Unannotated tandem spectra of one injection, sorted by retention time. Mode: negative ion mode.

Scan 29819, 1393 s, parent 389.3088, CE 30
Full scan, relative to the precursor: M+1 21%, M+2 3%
strong (>30%): 59.014
weak (<5%): 143.991

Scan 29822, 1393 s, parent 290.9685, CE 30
strong (>30%): 61.988
medium (5-30%): 59.014 127.001
weak (<5%): 62.048 203.015

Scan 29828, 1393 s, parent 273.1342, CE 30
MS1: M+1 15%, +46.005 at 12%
strong (>30%): 57.463 182.853 273.137

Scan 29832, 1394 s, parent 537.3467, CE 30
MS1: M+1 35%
strong (>30%): 59.014 61.989 125.013 141.858 231.736 272.261 477.326

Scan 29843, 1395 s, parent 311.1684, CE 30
strong (>30%): 83.025 146.966 223.207 230.868 235.972 293.071 311.170

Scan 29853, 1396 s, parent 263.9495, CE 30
strong (>30%): 59.014 82.629 143.095

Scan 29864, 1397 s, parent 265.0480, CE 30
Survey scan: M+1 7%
strong (>30%): 121.030

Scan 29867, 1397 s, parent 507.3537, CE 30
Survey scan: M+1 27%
strong (>30%): 59.014
medium (5-30%): 68.333 69.945 181.620 435.287

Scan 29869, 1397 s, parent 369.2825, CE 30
strong (>30%): 59.014 61.988 99.009 369.283
medium (5-30%): 91.068 146.966 152.845

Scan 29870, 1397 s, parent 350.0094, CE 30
strong (>30%): 59.014 121.029
medium (5-30%): 51.073 64.074

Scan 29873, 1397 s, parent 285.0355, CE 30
strong (>30%): 121.029 203.032
medium (5-30%): 59.014 141.017

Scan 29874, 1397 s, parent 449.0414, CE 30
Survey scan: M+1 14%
strong (>30%): 121.030 141.016 203.032
medium (5-30%): 67.051

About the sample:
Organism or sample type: Caenorhabditis elegans
MS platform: Thermo Orbitrap ID-X Tribrid
Preparation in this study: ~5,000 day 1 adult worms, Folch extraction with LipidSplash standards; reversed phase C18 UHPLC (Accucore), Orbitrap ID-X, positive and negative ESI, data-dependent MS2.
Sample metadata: time: day 1 adult; material: whole worms (day 1 adults); genotype: osm-8(dr170) mutant; medium: NGM plates with OP50, 51 mM NaCl; method: negative mode lipidomics, C18
Dataset: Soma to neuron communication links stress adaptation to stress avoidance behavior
